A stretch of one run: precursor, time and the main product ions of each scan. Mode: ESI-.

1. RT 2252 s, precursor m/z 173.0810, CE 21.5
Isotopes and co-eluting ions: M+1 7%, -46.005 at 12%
mz,Intensity
59.012,0.095
76.957,0.050
78.953,0.072
111.080,0.422
112.984,0.121
127.111,0.073
129.054,0.044
155.886,0.053
156.893,0.048
173.081,1.000

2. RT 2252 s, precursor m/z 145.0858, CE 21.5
mz,Intensity
83.049,0.471
99.080,0.194
100.932,0.413
101.059,0.407
101.932,0.065
115.919,1.000
116.919,0.120
116.927,0.070
145.086,0.374

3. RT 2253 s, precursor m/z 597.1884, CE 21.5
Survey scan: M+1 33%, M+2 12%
mz,Intensity
57.929,0.026
71.031,0.130
91.021,0.037
100.932,0.148
112.984,0.180
115.919,0.423
158.974,1.000
190.127,0.030
223.856,0.028

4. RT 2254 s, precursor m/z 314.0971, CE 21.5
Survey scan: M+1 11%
mz,Intensity
51.958,0.036
68.994,0.064
75.007,0.113
77.897,0.033
91.020,0.037
112.984,1.000
117.872,0.033

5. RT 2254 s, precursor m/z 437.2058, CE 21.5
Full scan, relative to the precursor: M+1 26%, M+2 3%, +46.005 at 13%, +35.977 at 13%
mz,Intensity
68.994,0.091
112.984,1.000

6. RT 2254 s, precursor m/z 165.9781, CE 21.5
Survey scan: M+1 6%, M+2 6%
mz,Intensity
54.947,0.005
116.056,0.005
122.031,0.005
134.006,0.012
165.978,1.000

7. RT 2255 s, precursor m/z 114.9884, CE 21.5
mz,Intensity
68.994,1.000
70.906,0.073
70.910,0.101
71.012,0.055
83.870,0.032
97.930,0.063
99.924,0.244
114.988,0.074

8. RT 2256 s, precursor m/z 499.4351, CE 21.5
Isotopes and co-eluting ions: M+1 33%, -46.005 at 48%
mz,Intensity
112.984,0.112
152.907,0.019
407.390,0.040
494.521,0.020
499.435,1.000

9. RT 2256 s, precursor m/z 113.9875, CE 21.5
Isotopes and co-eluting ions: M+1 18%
mz,Intensity
57.033,0.044
59.049,0.047
68.994,1.000
69.998,0.869
113.988,0.174

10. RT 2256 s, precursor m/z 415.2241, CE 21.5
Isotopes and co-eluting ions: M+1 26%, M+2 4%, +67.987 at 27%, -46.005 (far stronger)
mz,Intensity
58.907,0.717
76.876,0.830
135.951,0.847
200.854,0.861
230.975,0.786
351.356,0.865
405.271,1.000

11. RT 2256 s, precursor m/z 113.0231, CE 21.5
mz,Intensity
59.049,0.021
68.994,1.000

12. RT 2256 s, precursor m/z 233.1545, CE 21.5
mz,Intensity
112.984,0.079
138.999,0.256
157.884,0.062
158.892,0.065
159.893,0.097
188.942,0.073
200.866,0.043
200.939,0.281
201.940,0.285
233.152,1.000

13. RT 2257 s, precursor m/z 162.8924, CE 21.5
mz,Intensity
68.912,0.011
71.012,0.010
91.021,0.031
118.991,0.045
119.049,0.027
133.115,0.010
162.893,1.000

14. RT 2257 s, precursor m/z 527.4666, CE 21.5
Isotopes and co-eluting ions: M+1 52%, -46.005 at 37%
mz,Intensity
91.021,0.024
93.016,0.014
112.984,0.029
189.063,0.011
212.910,0.026
241.914,0.030
331.737,0.011
428.095,0.012
435.422,0.027
527.466,1.000

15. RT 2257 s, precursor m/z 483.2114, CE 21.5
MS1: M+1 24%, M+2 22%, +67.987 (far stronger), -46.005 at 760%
mz,Intensity
70.892,1.000
76.948,0.178
82.952,0.221
112.984,0.770
115.919,0.406
158.974,0.770
258.710,0.185
305.036,0.165
358.826,0.166
467.393,0.213

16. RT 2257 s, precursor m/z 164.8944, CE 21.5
mz,Intensity
50.921,0.024
71.085,0.093
71.089,0.060
71.092,0.030
93.033,0.023
102.927,0.026
111.876,0.024
121.028,0.290
121.065,0.027
164.896,1.000

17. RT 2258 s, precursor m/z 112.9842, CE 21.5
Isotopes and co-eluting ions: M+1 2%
mz,Intensity
59.049,0.020
68.994,1.000
112.984,0.101

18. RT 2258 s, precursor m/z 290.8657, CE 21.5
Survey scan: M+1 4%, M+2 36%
mz,Intensity
67.947,0.014
110.087,0.012
112.985,0.020
164.888,0.126
187.045,0.014
258.876,1.000
258.896,0.020
284.096,0.012
290.866,0.016

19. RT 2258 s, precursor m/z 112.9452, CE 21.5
mz,Intensity
59.049,0.020
68.994,1.000

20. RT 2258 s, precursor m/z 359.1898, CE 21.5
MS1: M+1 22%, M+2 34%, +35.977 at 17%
mz,Intensity
70.037,1.000
70.042,0.644
112.984,0.418
158.096,0.151
233.165,0.831
236.755,0.171
295.182,0.360

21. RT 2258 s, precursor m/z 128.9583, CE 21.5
mz,Intensity
85.028,1.000
107.992,0.189

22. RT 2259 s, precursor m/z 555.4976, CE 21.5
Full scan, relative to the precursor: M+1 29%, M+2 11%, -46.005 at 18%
mz,Intensity
70.092,0.113
91.021,0.030
112.985,0.021
257.956,0.018
463.452,0.043
555.498,1.000

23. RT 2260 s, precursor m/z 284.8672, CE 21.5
mz,Intensity
78.947,0.018
95.945,0.021
112.984,0.076
158.889,0.109
176.964,0.020
252.877,1.000
284.868,0.031

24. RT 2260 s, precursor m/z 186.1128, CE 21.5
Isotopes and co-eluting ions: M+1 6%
mz,Intensity
125.096,0.561
126.099,0.025
142.897,0.195
158.892,0.334
186.113,1.000

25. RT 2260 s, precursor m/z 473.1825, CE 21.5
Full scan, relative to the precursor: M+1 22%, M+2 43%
mz,Intensity
68.994,0.062
112.984,1.000
136.110,0.036
143.885,0.032
265.756,0.041
338.898,0.033

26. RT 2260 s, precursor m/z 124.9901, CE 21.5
mz,Intensity
70.544,0.629
94.676,0.084
96.959,1.000
101.194,0.101
105.639,0.092
124.990,0.876

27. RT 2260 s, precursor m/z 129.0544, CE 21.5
mz,Intensity
61.987,0.663
71.081,0.450
71.086,0.622
71.089,0.490
85.028,1.000
101.023,0.340
109.968,0.206
129.054,0.313

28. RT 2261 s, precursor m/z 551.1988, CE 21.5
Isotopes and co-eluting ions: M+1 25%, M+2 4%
mz,Intensity
68.994,0.103
112.984,1.000

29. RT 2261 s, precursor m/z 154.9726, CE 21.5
mz,Intensity
58.990,0.121
60.986,0.282
68.994,0.194
101.037,0.022
111.043,0.014
112.984,1.000
154.972,0.027

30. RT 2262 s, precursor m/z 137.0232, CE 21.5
mz,Intensity
93.033,1.000
93.044,0.254
108.020,0.200
137.023,0.948

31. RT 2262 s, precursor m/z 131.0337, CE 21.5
mz,Intensity
59.012,0.143
71.066,0.640
71.070,0.277
85.064,0.519
86.974,0.184
87.044,1.000
113.925,0.320
131.034,0.504

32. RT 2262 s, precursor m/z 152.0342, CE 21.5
mz,Intensity
76.073,0.027
108.044,0.030
122.036,0.070
152.034,1.000

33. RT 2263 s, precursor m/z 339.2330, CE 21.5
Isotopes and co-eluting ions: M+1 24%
mz,Intensity
163.111,0.038
339.233,1.000

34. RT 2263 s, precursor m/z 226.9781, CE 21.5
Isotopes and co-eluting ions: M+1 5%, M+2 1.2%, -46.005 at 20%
mz,Intensity
68.994,0.080
112.984,1.000

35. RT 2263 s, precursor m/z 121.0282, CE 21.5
mz,Intensity
51.735,0.023
60.303,0.024
69.262,0.023
70.149,0.060
70.153,0.190
71.494,0.023
94.028,0.036
121.028,1.000

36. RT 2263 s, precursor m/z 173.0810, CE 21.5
mz,Intensity
59.012,0.076
76.957,0.061
78.953,0.080
111.080,0.504
112.984,0.179
127.111,0.074
129.091,0.069
155.886,0.051
156.894,0.093
173.081,1.000

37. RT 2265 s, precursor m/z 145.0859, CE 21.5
mz,Intensity
68.885,0.952
68.889,0.322
83.049,0.434
99.080,0.228
99.924,0.059
100.932,0.411
101.059,0.418
115.920,1.000
116.920,0.144
145.086,0.382

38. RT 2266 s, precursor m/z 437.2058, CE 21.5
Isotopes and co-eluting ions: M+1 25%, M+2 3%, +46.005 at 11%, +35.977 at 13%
mz,Intensity
68.994,0.097
112.984,1.000

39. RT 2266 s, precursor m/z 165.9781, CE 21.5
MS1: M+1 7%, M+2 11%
mz,Intensity
57.974,0.007
134.006,0.011
165.978,1.000

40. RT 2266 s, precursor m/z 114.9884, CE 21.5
mz,Intensity
68.994,1.000
69.998,0.038
71.012,0.053
97.930,0.046
99.924,0.280
114.988,0.122

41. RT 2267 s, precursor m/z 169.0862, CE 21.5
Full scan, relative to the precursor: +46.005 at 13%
mz,Intensity
63.070,0.055
64.007,0.052
70.974,0.310
71.049,0.123
97.064,0.114
125.059,0.119
125.096,1.000
169.086,0.594

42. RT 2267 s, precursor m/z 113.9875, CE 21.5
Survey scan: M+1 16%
mz,Intensity
57.033,0.036
58.921,0.010
59.046,0.010
59.049,0.052
68.994,1.000
69.998,0.881
97.930,0.023
113.988,0.173

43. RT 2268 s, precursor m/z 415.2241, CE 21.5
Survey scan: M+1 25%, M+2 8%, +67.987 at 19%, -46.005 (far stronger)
mz,Intensity
54.928,0.753
111.922,0.741
112.984,0.834
118.046,0.930
137.958,0.837
212.911,1.000
314.157,0.969

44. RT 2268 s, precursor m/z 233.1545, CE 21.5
mz,Intensity
112.984,0.091
138.999,0.246
157.885,0.075
158.892,0.083
159.893,0.104
188.942,0.073
200.866,0.064
200.939,0.334
201.940,0.320
233.152,1.000

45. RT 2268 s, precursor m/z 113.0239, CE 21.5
mz,Intensity
59.049,0.021
68.994,1.000

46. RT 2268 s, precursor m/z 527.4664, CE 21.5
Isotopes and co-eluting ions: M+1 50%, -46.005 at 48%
mz,Intensity
70.084,0.102
91.020,0.025
93.016,0.020
112.984,0.018
115.919,0.015
212.911,0.022
241.913,0.040
347.717,0.014
435.420,0.015
527.466,1.000

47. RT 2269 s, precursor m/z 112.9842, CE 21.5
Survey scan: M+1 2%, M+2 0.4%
mz,Intensity
59.049,0.019
68.994,1.000
112.984,0.093

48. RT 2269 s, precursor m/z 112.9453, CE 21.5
mz,Intensity
57.033,0.011
59.049,0.022
68.994,1.000

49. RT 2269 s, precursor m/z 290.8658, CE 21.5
mz,Intensity
109.951,0.015
112.984,0.027
141.127,0.012
164.888,0.122
258.876,1.000
290.865,0.036

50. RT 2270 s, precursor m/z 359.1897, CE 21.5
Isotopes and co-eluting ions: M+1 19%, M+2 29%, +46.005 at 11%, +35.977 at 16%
mz,Intensity
52.959,0.206
70.037,1.000
70.041,0.752
112.984,0.688
222.877,0.201
223.899,0.232
232.218,0.218
233.166,0.817
244.078,0.201
359.186,0.450

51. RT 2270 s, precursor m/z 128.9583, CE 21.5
mz,Intensity
50.017,0.062
69.056,0.312
69.060,1.000
85.028,0.308
101.023,0.098

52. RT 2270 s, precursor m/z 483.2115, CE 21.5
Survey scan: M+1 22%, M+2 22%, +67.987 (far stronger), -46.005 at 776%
mz,Intensity
91.020,0.284
100.932,0.271
112.984,0.848
115.920,0.393
124.137,0.172
152.904,0.167
158.975,1.000
223.919,0.169
264.316,0.189
467.391,0.228

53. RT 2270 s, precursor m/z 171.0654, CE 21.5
mz,Intensity
68.994,0.103
74.960,0.272
76.956,0.458
99.079,0.069
102.955,0.136
112.984,1.000
127.075,0.547
127.111,0.071
171.065,0.401

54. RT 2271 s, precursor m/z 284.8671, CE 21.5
mz,Intensity
56.087,0.020
59.012,0.022
112.984,0.070
158.889,0.103
252.877,1.000
284.867,0.032

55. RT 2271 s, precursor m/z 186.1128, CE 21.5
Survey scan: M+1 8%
mz,Intensity
59.009,0.021
97.930,0.028
107.888,0.022
112.984,0.035
125.096,0.536
142.897,0.166
158.892,0.321
186.113,1.000

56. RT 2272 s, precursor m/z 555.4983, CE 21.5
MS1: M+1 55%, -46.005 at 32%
mz,Intensity
53.016,0.015
70.942,0.078
91.020,0.023
168.033,0.015
253.304,0.018
311.254,0.019
407.428,0.014
415.943,0.016
463.452,0.036
555.498,1.000

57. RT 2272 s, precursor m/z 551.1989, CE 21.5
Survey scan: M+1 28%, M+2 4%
mz,Intensity
68.994,0.112
112.984,1.000

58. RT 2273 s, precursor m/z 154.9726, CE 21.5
mz,Intensity
58.990,0.116
60.986,0.245
68.994,0.171
101.037,0.014
111.080,0.012
112.984,1.000
154.973,0.021

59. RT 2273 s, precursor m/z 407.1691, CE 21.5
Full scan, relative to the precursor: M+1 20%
mz,Intensity
68.994,0.044
70.429,0.181
71.844,0.026
85.474,0.024
91.672,0.027
112.984,1.000
141.251,0.028
148.623,0.029
157.462,0.027
210.682,0.028

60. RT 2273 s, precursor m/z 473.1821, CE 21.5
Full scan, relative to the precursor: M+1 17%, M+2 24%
mz,Intensity
68.994,0.057
112.984,1.000
187.811,0.035

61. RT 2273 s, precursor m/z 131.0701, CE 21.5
mz,Intensity
85.065,0.503
87.044,1.000
113.925,0.179
131.070,0.816

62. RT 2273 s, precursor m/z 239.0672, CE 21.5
mz,Intensity
71.082,0.045
71.087,0.087
71.090,0.067
102.955,0.103
163.887,0.247
164.895,0.350
195.139,0.242
206.942,0.810
223.028,0.203
239.067,1.000

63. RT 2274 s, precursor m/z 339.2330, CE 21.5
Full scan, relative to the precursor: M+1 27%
mz,Intensity
163.111,0.041
339.233,1.000

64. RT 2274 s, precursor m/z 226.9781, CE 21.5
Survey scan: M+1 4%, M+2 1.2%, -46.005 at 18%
mz,Intensity
68.994,0.083
112.984,1.000

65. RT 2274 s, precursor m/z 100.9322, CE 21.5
mz,Intensity
62.934,0.025
100.932,1.000

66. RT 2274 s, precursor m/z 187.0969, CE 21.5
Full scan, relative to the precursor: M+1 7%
mz,Intensity
70.103,0.128
99.924,0.066
115.919,0.059
116.927,0.045
125.096,0.449
142.897,0.198
143.898,0.248
158.892,0.318
159.893,0.430
187.097,1.000

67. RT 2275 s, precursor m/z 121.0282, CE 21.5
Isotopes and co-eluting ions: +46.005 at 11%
mz,Intensity
57.554,0.024
59.149,0.024
70.720,0.168
78.306,0.029
117.060,0.028
121.028,1.000

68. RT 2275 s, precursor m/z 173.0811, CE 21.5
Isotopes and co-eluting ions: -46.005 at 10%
mz,Intensity
57.033,0.052
59.012,0.096
76.957,0.054
78.953,0.074
111.080,0.416
112.984,0.094
129.090,0.060
155.886,0.070
156.894,0.080
173.081,1.000

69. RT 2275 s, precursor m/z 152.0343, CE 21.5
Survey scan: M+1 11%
mz,Intensity
93.033,0.021
122.036,0.029
152.034,1.000

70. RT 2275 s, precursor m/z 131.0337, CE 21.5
mz,Intensity
68.900,1.000
68.904,0.306
82.069,0.047
85.064,0.130
87.044,0.266
113.023,0.058
113.925,0.107
114.914,0.047
131.033,0.145

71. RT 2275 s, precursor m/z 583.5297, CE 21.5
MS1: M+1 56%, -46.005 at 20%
mz,Intensity
71.083,0.051
71.088,0.045
71.092,0.040
91.021,0.035
93.016,0.027
112.985,0.029
115.919,0.040
144.922,0.060
491.481,0.032
583.529,1.000

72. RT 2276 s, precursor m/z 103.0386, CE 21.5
mz,Intensity
57.033,1.000
59.049,0.281
61.987,0.076
103.038,0.235

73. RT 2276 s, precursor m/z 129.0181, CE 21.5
mz,Intensity
61.987,0.463
85.028,1.000
101.023,0.342
118.976,0.264
129.018,0.758

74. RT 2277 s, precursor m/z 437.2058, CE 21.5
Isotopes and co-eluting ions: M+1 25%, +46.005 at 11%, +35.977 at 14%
mz,Intensity
68.994,0.092
112.984,1.000

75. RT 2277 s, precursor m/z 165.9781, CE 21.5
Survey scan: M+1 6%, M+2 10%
mz,Intensity
57.974,0.009
122.031,0.007
134.005,0.010
165.978,1.000

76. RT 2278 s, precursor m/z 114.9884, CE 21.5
mz,Intensity
59.049,0.055
68.994,1.000
71.012,0.118
71.048,0.043
97.053,0.032
97.930,0.035
99.924,0.231
114.988,0.116

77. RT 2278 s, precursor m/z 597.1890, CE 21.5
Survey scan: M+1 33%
mz,Intensity
91.021,0.036
100.932,0.199
112.984,0.206
115.919,0.464
133.068,0.040
158.975,1.000
298.910,0.036

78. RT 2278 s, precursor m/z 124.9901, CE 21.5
mz,Intensity
96.959,1.000
124.990,0.855

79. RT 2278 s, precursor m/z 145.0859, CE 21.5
mz,Intensity
69.027,1.000
74.071,0.049
83.049,0.402
99.080,0.173
99.924,0.058
100.932,0.336
101.059,0.363
115.919,0.969
116.919,0.111
145.086,0.309

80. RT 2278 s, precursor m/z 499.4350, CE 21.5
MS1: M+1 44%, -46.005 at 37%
mz,Intensity
70.093,0.163
91.021,0.027
93.017,0.019
112.984,0.133
117.884,0.019
259.730,0.021
407.387,0.032
494.311,0.024
499.435,1.000

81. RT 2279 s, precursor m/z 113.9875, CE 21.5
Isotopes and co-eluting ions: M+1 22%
mz,Intensity
57.033,0.040
59.049,0.051
68.994,1.000
69.998,0.889
97.930,0.017
113.988,0.163

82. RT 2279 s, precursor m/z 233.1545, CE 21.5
mz,Intensity
112.984,0.073
138.999,0.278
157.884,0.090
158.892,0.075
159.893,0.081
188.942,0.069
200.865,0.054
200.939,0.260
201.940,0.295
233.152,1.000

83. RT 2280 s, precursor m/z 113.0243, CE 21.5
mz,Intensity
57.033,0.010
59.049,0.022
68.994,1.000

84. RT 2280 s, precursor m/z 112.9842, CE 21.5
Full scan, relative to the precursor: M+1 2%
mz,Intensity
59.049,0.020
68.994,1.000
112.984,0.096

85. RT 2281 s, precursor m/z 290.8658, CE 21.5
mz,Intensity
51.973,0.011
61.090,0.011
69.959,0.134
112.984,0.036
149.043,0.015
164.888,0.116
247.758,0.013
258.876,1.000
258.905,0.016
290.867,0.036

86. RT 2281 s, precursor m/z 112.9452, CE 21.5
mz,Intensity
59.049,0.021
68.994,1.000

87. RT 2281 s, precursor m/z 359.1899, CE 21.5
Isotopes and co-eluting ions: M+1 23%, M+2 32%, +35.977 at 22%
mz,Intensity
70.036,0.561
70.040,1.000
112.984,0.465
233.165,0.537
295.181,0.350

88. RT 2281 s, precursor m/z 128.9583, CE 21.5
mz,Intensity
61.987,0.135
70.061,1.000
85.028,0.539
101.936,0.087

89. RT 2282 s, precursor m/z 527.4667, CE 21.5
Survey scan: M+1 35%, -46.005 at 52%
mz,Intensity
71.084,0.040
71.088,0.028
71.092,0.017
93.016,0.021
112.984,0.022
220.785,0.014
241.912,0.020
281.851,0.015
435.420,0.023
527.466,1.000

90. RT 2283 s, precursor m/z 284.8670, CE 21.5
mz,Intensity
110.142,0.019
112.984,0.087
116.928,0.018
136.008,0.018
143.128,0.022
158.889,0.066
252.877,1.000
284.866,0.037

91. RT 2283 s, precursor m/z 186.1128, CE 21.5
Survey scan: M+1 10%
mz,Intensity
89.885,0.023
99.924,0.022
112.984,0.043
125.096,0.523
142.897,0.181
158.892,0.303
186.113,1.000

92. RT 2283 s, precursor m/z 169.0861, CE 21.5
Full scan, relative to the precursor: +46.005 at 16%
mz,Intensity
71.049,0.124
97.064,0.096
125.059,0.123
125.096,1.000
134.864,0.105
169.086,0.559

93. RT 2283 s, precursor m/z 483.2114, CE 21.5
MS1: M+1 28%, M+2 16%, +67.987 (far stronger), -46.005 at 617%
mz,Intensity
59.012,0.138
91.021,0.314
112.984,1.000
115.919,0.375
148.992,0.165
158.975,0.834
192.783,0.182

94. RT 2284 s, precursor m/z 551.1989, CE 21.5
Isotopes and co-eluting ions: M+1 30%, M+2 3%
mz,Intensity
68.994,0.112
112.984,1.000

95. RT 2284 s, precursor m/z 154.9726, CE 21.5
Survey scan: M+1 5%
mz,Intensity
58.990,0.117
60.986,0.257
68.994,0.181
101.037,0.021
111.044,0.013
112.984,1.000
154.972,0.028

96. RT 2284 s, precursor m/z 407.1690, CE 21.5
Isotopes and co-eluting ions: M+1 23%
mz,Intensity
55.034,0.026
68.994,0.091
84.961,0.030
112.984,1.000

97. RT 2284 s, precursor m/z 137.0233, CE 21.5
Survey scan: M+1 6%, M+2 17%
mz,Intensity
93.033,1.000
93.044,0.164
108.020,0.191
117.906,0.060
137.023,0.894

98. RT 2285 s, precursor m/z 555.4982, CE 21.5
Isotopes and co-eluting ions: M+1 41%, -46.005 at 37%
mz,Intensity
79.006,0.017
91.021,0.018
112.984,0.017
201.006,0.016
234.817,0.016
263.754,0.016
400.921,0.017
429.415,0.016
463.450,0.032
555.498,1.000

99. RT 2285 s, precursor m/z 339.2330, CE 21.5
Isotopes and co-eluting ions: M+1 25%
mz,Intensity
163.112,0.039
339.233,1.000

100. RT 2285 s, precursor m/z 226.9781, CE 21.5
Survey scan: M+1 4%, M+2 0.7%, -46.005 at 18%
mz,Intensity
68.994,0.085
112.984,1.000

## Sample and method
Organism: Solanum lycopersicum
Acquired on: Thermo Q Exactive Plus Orbitrap
Study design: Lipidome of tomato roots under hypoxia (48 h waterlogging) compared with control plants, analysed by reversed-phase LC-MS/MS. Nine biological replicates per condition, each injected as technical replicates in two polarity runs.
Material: roots
Treatment: hypoxia (48 h waterlogging)
Strain: Moneymaker
Method: C30 reversed phase, negative mode
Extract: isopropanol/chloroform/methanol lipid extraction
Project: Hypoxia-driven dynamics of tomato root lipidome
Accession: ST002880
